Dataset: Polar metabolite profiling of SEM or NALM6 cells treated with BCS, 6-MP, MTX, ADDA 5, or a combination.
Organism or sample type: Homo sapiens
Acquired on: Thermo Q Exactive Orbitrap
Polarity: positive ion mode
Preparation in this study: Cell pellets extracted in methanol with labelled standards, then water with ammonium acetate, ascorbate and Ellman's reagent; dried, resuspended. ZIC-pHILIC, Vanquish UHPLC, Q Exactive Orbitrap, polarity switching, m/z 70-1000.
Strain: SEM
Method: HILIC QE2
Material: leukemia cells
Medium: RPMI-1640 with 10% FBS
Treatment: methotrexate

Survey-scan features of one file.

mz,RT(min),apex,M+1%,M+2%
296.131,7.69,5.4e5,-,-
286.054,7.69,4.5e5,-,-
291.118,7.69,4.2e5,-,-
390.119,7.69,3.4e5,-,-
198.076,7.69,1.9e5,-,-
154.069,7.69,1.3e5,-,-
258.060,7.72,8.4e5,17,-
225.072,7.72,7.6e5,-,-
760.583,7.72,3.2e5,48,-
343.074,7.72,1.7e5,-,-
352.320,7.72,1.3e5,-,-
130.086,7.72,1.3e5,-,-
420.331,7.74,5.1e5,-,-
171.040,7.74,5.0e5,-,-
344.058,7.74,4.7e5,-,-
196.060,7.74,4.0e5,-,-
426.124,7.74,2.7e5,-,-
304.102,7.74,2.2e5,-,-
313.102,7.74,2.0e5,-,-
276.107,7.74,1.7e5,-,-
551.108,7.74,1.4e5,-,-
786.598,7.74,1.4e5,-,-
289.055,7.77,1.1e6,15,-
261.060,7.77,5.1e5,-,-
299.087,7.77,3.4e5,-,-
345.092,7.77,3.2e5,-,-
148.097,7.77,3.1e5,-,-
553.124,7.77,2.5e5,-,-
316.113,7.77,1.9e5,-,-
160.133,7.77,1.7e5,-,-
310.111,7.77,1.4e5,-,-
296.097,7.79,1.0e6,10,-
290.086,7.79,8.7e5,-,-
126.055,7.79,6.4e5,-,-
257.026,7.79,2.8e5,-,-
424.108,7.79,1.7e5,-,-
311.087,7.79,1.5e5,-,-
680.478,7.79,1.4e5,-,-
260.076,7.82,1.4e6,12,-
162.040,7.82,9.0e5,-,-
327.103,7.82,7.9e5,-,-
242.066,7.82,7.3e5,-,-
329.047,7.82,4.0e5,-,-
400.097,7.82,3.3e5,-,-
110.024,7.82,2.0e5,-,-
292.066,7.82,1.8e5,-,-
421.335,7.82,1.6e5,-,-
222.097,7.84,1.6e6,-,-
89.035,7.84,7.7e5,-,-
252.107,7.84,6.9e5,-,-
231.030,7.84,5.9e5,-,-
246.001,7.84,3.8e5,-,-
123.040,7.84,2.4e5,-,-
390.102,7.84,2.0e5,-,-
273.108,7.84,1.9e5,-,-
381.090,7.84,1.9e5,-,-
334.053,7.84,1.8e5,-,-
230.113,7.86,1.6e6,10,-
415.155,7.86,2.9e5,-,-
371.107,7.86,1.7e5,-,-
255.097,7.86,1.6e5,-,-
165.066,7.86,1.4e5,-,-
317.047,7.86,1.4e5,-,-
317.097,7.89,5.0e5,-,-
236.014,7.89,3.3e5,-,-
379.086,7.89,3.2e5,-,-
339.080,7.89,1.6e5,-,-
371.092,7.89,1.4e5,-,-
359.108,7.91,1.5e6,15,-
188.055,7.91,5.2e5,-,-
277.089,7.91,4.0e5,-,-
401.068,7.91,2.0e5,-,-
296.072,7.91,1.7e5,-,-
172.024,7.91,1.6e5,-,-
186.040,7.91,1.5e5,-,-
413.064,7.91,1.4e5,-,-
195.123,7.91,1.4e5,-,-
236.076,7.94,1.2e6,11,-
144.066,7.94,1.2e6,-,-
173.092,7.94,7.3e5,-,-
319.113,7.94,5.4e5,-,-
663.069,7.94,2.4e5,-,-
231.061,7.94,2.1e5,-,-
159.051,7.94,1.7e5,-,-
285.107,7.94,1.5e5,-,-
248.076,7.96,1.6e6,11,-
347.108,7.96,8.4e5,13,-
415.080,7.96,6.6e5,-,-
243.097,7.96,4.5e5,-,-
212.055,7.96,3.9e5,-,-
311.108,7.96,2.0e5,-,-
452.102,7.96,1.5e5,-,-
306.100,7.96,1.4e5,-,-
344.097,7.96,1.4e5,-,-
326.047,7.96,1.3e5,-,-
385.128,7.99,5.4e5,-,-
198.089,7.99,3.5e5,-,-
168.065,7.99,2.5e5,-,-
393.113,7.99,2.4e5,-,-
374.069,7.99,1.8e5,-,-
143.056,7.99,1.6e5,-,-
375.090,7.99,1.5e5,-,-
168.077,8.01,9.7e5,-,-
329.097,8.01,4.0e5,-,-
444.124,8.01,3.0e5,-,-
220.101,8.01,2.1e5,-,-
191.038,8.01,2.0e5,-,-
194.118,8.01,1.8e5,-,-
161.096,8.01,1.5e5,-,-
403.097,8.04,5.6e5,-,-
525.146,8.04,4.7e5,-,-
370.074,8.04,4.6e5,-,-
223.071,8.04,1.6e5,-,-
207.061,8.04,1.4e5,-,-
449.139,8.04,1.4e5,-,-
172.133,8.04,1.3e5,-,-
245.076,8.06,1.6e6,10,-
234.097,8.06,1.4e6,10,-
286.103,8.06,7.6e5,-,-
292.113,8.06,4.4e5,-,-
346.087,8.06,2.8e5,-,-
306.129,8.06,2.5e5,-,-
244.129,8.06,2.5e5,-,-
224.076,8.06,2.5e5,-,-
175.108,8.06,1.6e5,-,-
253.081,8.06,1.5e5,-,-
352.123,8.06,1.4e5,-,-
512.097,8.06,1.4e5,-,-
172.060,8.09,1.0e6,-,-
348.092,8.09,9.9e5,14,-
304.113,8.09,6.8e5,-,-
417.113,8.09,5.0e5,-,-
242.113,8.09,3.0e5,-,-
330.081,8.09,2.9e5,-,-
203.054,8.09,2.8e5,-,-
422.031,8.09,2.6e5,-,-
146.081,8.09,2.4e5,-,-
375.102,8.09,2.0e5,-,-
416.129,8.09,1.6e5,-,-
346.076,8.09,1.4e5,-,-
360.092,8.09,1.3e5,-,-
810.131,8.11,5.9e5,35,-
247.129,8.11,5.4e5,-,-
384.092,8.11,4.6e5,-,-
210.040,8.11,1.5e5,-,-
176.092,8.11,1.5e5,-,-
172.067,8.13,1.5e6,-,-
287.087,8.13,8.6e5,-,-
154.043,8.13,3.4e5,-,-
415.097,8.13,2.6e5,-,-
167.052,8.13,2.4e5,-,-
278.027,8.13,2.3e5,-,-
74.024,8.13,2.2e5,-,-
334.113,8.13,2.0e5,-,-
426.987,8.13,1.6e5,-,-
305.134,8.13,1.6e5,-,-
377.118,8.16,5.0e5,-,-
572.117,8.16,3.3e5,-,-
215.055,8.16,3.1e5,-,-
375.082,8.16,2.4e5,-,-
237.108,8.16,2.2e5,-,-
164.067,8.16,1.9e5,-,-
150.027,8.16,1.7e5,-,-
397.065,8.16,1.7e5,-,-
413.110,8.16,1.6e5,-,-
133.079,8.16,1.5e5,-,-
180.113,8.16,1.3e5,-,-
186.053,8.18,5.0e5,-,-
186.076,8.18,4.8e5,-,-
111.055,8.18,3.6e5,-,-
753.099,8.18,2.2e5,-,-
359.038,8.18,1.5e5,-,-
149.035,8.21,1.2e6,-,-
204.086,8.21,1.2e6,-,-
230.066,8.21,1.1e6,-,-
109.040,8.21,1.0e6,-,-
295.113,8.21,9.5e5,-,-
271.092,8.21,7.5e5,-,-
216.050,8.21,7.1e5,-,-
204.063,8.21,6.8e5,-,-
181.058,8.21,4.8e5,-,-
151.050,8.21,4.1e5,-,-
221.065,8.21,2.0e5,-,-
81.045,8.21,1.9e5,-,-
208.072,8.21,1.7e5,-,-
198.185,8.21,1.4e5,-,-
306.263,8.21,1.4e5,-,-
313.066,8.21,1.4e5,-,-
169.061,8.23,6.7e5,-,-
243.047,8.23,5.0e5,-,-
269.076,8.23,2.9e5,-,-
168.042,8.23,2.7e5,-,-
138.032,8.23,2.5e5,-,-
363.102,8.23,2.5e5,-,-
246.097,8.23,2.3e5,-,-
344.089,8.23,2.2e5,-,-
95.060,8.23,1.6e5,-,-
163.133,8.23,1.6e5,-,-
347.089,8.26,3.1e5,-,-
306.014,8.26,2.7e5,-,-
